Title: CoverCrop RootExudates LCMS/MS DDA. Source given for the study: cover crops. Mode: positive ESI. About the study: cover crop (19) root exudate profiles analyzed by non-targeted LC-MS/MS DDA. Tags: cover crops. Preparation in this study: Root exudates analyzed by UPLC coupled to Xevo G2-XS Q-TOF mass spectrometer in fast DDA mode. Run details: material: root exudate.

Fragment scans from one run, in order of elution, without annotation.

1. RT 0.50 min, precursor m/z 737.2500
269.113:100 431.165:36 251.104:30 413.160:15 575.216:7 432.157:6 270.104:6 145.050:5 127.039:5 270.123:5 575.197:4 383.147:4 557.198:4 386.156:3 719.257:3 720.252:3 395.152:3 720.274:3

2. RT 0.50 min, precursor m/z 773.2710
305.136:100 324.139:89 755.279:88 253.068:75 467.194:74 127.037:67 287.131:61 145.048:60 127.046:56 611.243:56 756.256:55 324.128:54 307.113:53 593.213:47 271.076:45 630.234:38 289.095:33 270.107:31 288.103:30 612.229:29 269.116:28 163.064:26 752.262:22 611.214:20 468.178:20 755.343:20 372.119:20 145.057:17 163.053:17 468.205:17 451.137:15 489.187:15 235.061:14 415.118:14 97.037:14 466.154:14

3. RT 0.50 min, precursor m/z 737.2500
269.114:100 737.258:45 431.168:44 251.099:18 575.213:18 413.154:12 251.112:9 270.117:8 413.169:7 719.250:6 406.209:6 252.098:5 161.072:4 557.212:4 414.165:4 395.138:3

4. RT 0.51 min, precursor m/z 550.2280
244.154:100 406.207:66 407.211:7 532.242:7 245.156:6 144.066:4 127.041:4 145.049:3

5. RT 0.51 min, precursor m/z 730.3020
712.301:100 730.310:52 713.309:28 406.210:26 244.153:6 404.196:5

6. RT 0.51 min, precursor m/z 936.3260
936.319:100 307.104:19 324.135:12 613.208:11 271.081:9 433.141:7 253.080:7 324.119:6 97.031:6 162.080:5 595.190:5 926.334:5 469.161:3 159.067:3 229.088:3 260.089:3 631.231:3 253.069:3 918.310:3 577.172:3 757.400:3 734.297:3 415.121:3 433.122:2 601.205:2 630.222:2 229.072:2 306.120:2 451.132:2 814.330:2 111.053:2 739.243:2 655.402:2 848.261:2 450.156:2 745.283:2

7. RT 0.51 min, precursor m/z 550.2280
244.154:100 406.207:68 407.216:9 245.158:7 532.241:5 162.078:4 514.228:3

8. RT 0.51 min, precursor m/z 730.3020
712.301:100 730.310:57 406.207:26 713.301:17 713.326:6 244.155:6 407.211:5

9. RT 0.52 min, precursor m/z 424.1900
244.154:100 406.207:68 407.212:13 245.161:10 144.066:8 162.075:4

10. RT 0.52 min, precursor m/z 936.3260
324.134:100 307.102:62 433.132:46 630.223:37 307.114:35 145.054:35 613.195:34 289.100:32 253.082:29 429.159:25 253.068:23 451.150:23 784.730:22 127.036:22 141.057:21 547.179:21 271.094:19 271.074:18 781.310:15 776.251:14 144.076:13 469.174:13 596.212:13 305.089:13 468.167:13 272.093:12 461.726:12 890.304:11 541.176:10 596.191:10 309.101:10 434.141:10 529.137:10 163.083:9 309.090:9 431.180:9

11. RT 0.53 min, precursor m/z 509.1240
329.086:100 330.088:24 203.064:11 500.051:9 244.168:6 244.152:3

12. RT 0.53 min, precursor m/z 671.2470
406.211:100 127.041:67 145.047:33 253.071:17 307.100:15 407.212:14 550.229:13 244.157:13 97.030:13 365.110:12 493.182:12 202.086:11 241.062:11 173.049:10 551.249:10 654.186:10 385.116:9 205.082:9 271.130:9 271.089:8 324.127:8 203.050:7 250.100:7 69.037:7 201.083:7 315.128:7 85.031:6 329.070:6 543.014:6 87.053:6 405.070:6 635.986:6 654.291:6 97.026:5 157.051:5 406.154:5

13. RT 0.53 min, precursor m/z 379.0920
347.093:100 361.112:12 348.092:4 348.114:4

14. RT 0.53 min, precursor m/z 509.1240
329.084:100 330.087:10 144.041:6 203.043:4 363.202:3 226.154:3 212.078:3

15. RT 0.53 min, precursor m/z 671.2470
145.050:100 406.211:69 244.156:48 653.191:36 163.062:35 253.065:30 551.265:28 632.971:28 145.056:28 187.075:25 541.094:25 141.060:23 365.107:20 405.066:19 145.069:18 610.061:18 550.243:17 552.144:17 216.068:17 422.102:17 572.195:17 113.064:16 254.073:16 482.277:16 127.039:15 347.104:15 401.066:15 146.056:14 164.066:13 407.214:13 558.331:13 654.253:13 99.043:13 147.055:13 255.078:13 551.243:13

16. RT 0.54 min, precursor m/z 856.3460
856.343:100 407.212:5 406.208:5 406.195:4 406.223:3 307.116:3 684.157:3 598.221:3 685.215:2 827.974:2 417.113:1 791.144:1 305.124:1 440.178:1 483.048:1 777.738:1 848.294:1 435.140:1 714.298:1 847.293:1 244.143:1 539.030:1 712.301:1 785.700:1

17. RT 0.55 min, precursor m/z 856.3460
856.344:100 406.208:24 845.756:11 97.032:8 406.191:8 685.698:6 848.771:6 149.061:6 245.166:6 598.143:5 244.168:5 407.225:4 407.199:4 128.044:4 453.875:4 479.496:4 450.013:3 551.245:3 712.321:3 774.770:3 353.041:3 628.219:3 679.029:3 695.154:3 757.704:3 244.145:3 691.089:3 712.301:3 799.454:3

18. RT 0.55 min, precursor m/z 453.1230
147.079:100 327.106:97 291.115:94 219.988:60 291.090:59 423.141:59 329.121:51 424.152:48 112.111:38 444.748:36 195.081:35 351.925:35 275.115:33 98.979:32 127.038:32 141.065:32 152.055:32 171.215:32 286.047:32 253.958:30 291.163:30 326.012:30 161.067:29 274.092:29 274.112:29

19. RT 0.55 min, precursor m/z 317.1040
299.126:100 137.073:82 109.074:45 281.114:42 155.080:35 97.036:32 109.083:23 224.098:21 239.115:21 137.082:18 165.034:16 127.044:14 272.128:14 97.026:12 227.109:12 281.127:11 81.045:10 95.062:10 257.113:10 110.076:9 241.092:9 268.084:9 155.095:8 155.021:8 249.087:8 145.078:8 211.118:8 253.087:8 256.141:8 300.130:8 155.053:7 236.109:7 271.098:7 136.931:7 119.062:6 300.116:6

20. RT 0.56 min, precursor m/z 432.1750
244.155:100 162.078:42 144.062:19 270.109:19 384.151:14 314.111:14 127.041:13 171.049:12 145.083:12 146.063:12 171.042:12 141.030:11 284.027:10 271.159:10 415.175:10 96.052:9 296.155:8 272.113:8 269.069:7 142.118:7 270.123:7 223.914:7 242.144:7 242.000:7 259.073:7 99.048:6 160.062:6 173.078:6 184.078:6 240.082:6 240.096:6 166.081:6 242.134:6 115.042:6 144.076:6 166.121:6

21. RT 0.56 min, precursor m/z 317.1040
299.127:100 155.089:85 281.115:65 137.072:39 137.065:28 109.074:22 272.135:20 239.105:17 137.080:13 138.075:12 173.093:12 156.079:11 81.048:10 109.086:10 119.060:10 210.103:8 148.095:7 110.072:7 200.098:7 236.100:6 245.112:6 110.034:6 128.042:6 193.094:6 211.976:6 142.995:5 257.096:5 282.107:5 226.906:5 259.074:5 155.913:5 190.086:5 254.092:5 95.060:5 171.095:5 172.115:5

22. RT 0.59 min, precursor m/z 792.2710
792.276:100 774.274:19 775.271:16 664.172:10 144.068:9 288.930:8 127.040:8 756.261:7 597.851:7 324.096:5 711.227:5 787.350:4 508.075:4 756.234:4 145.052:4 334.031:4 468.176:4 288.109:4 307.099:4 327.336:4 349.969:4 445.159:4 473.196:4 253.074:4 677.169:4

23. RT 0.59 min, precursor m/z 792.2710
792.278:100 774.258:39 307.107:20 774.276:15 324.146:14 324.129:13 449.182:11 450.162:11 499.936:11 414.140:10 631.237:8 97.029:8 615.599:7 241.070:7 635.208:7 313.095:7 550.118:7 623.146:7 307.126:6 594.210:6 469.182:6 145.048:6 576.194:6 594.174:6 630.230:6 776.284:6 127.042:5 551.105:5

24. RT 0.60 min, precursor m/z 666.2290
307.108:100 127.039:73 271.085:38 253.067:29 145.053:25 307.095:25 163.060:24 289.116:24 415.122:20 259.099:18 271.074:18 241.066:17 145.045:17 97.031:14 470.162:14 666.234:13 163.068:12 146.051:10 145.036:9 397.122:9 289.104:8 326.117:8 433.141:7 495.888:7 254.080:7 290.100:7 342.353:7 97.025:6 162.069:6 551.158:6 81.032:6 257.114:6 397.104:6 524.106:6 99.044:6 128.041:6

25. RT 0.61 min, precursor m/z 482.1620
126.057:100 162.074:16 108.042:16 80.048:14 127.047:13 321.139:12 285.075:10 235.868:10 272.025:9 333.953:8 275.136:8 465.179:8 477.842:8 246.919:8 253.071:8 303.152:8 99.042:8 145.053:8 287.126:8 363.083:8 226.138:7 438.190:7 108.047:7 127.039:7 163.063:7 231.045:7 97.028:7 248.939:6 252.091:6 303.117:6 399.117:6 81.033:6 320.161:6 135.046:6 177.055:6 309.095:6

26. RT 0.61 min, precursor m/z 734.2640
379.120:100 716.254:64 248.111:32 230.114:25 716.284:23 230.095:22 717.286:18 734.254:17 379.141:16 127.040:16 717.263:14 410.168:14 718.299:12 411.170:10 717.328:8 716.167:7 557.060:7 413.158:6 307.104:6 429.199:6 488.171:6 699.254:5 231.063:5 383.052:5 718.280:4 615.223:4 250.130:4 231.100:4 271.083:4 285.129:4 332.132:4 536.181:4 578.206:4 637.088:4 656.251:4 428.160:3

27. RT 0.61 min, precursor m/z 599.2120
437.166:100 437.185:73 599.206:60 196.107:29 493.000:20 275.133:19 303.932:17 437.147:15 505.739:15 243.949:14 261.035:13 276.906:12 582.193:11 419.166:11 564.126:11 371.056:10 375.131:10

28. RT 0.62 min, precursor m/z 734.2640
379.120:100 230.105:88 734.271:63 717.265:62 410.167:59 716.254:53 716.287:30 248.112:20 374.149:13 554.213:12 200.093:12 536.200:12 649.042:10 429.154:10 428.175:9 307.104:8 656.254:7 699.258:7 146.087:7 325.117:7 698.264:7 249.103:6 539.127:5 102.107:4 726.584:4 163.061:4 189.095:4 429.172:4 182.081:4 332.131:4 249.113:3 428.160:3 146.080:3 272.080:3 526.109:3 555.126:3

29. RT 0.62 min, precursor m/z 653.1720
347.124:100 403.091:44 329.075:43 331.066:36 126.054:34 187.104:25 122.020:24 308.097:24 347.098:22 348.972:22 419.151:22 437.991:22 492.187:22 497.943:22 636.221:22 539.437:21 610.186:21 390.107:20 590.037:20 590.991:20

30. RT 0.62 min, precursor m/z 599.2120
437.177:100 127.043:14 265.040:5 371.049:5 332.325:5 365.095:5 379.104:5 126.056:4 276.134:4 326.851:4 437.131:4 508.585:4 379.121:4 379.687:4 436.959:4 453.960:4
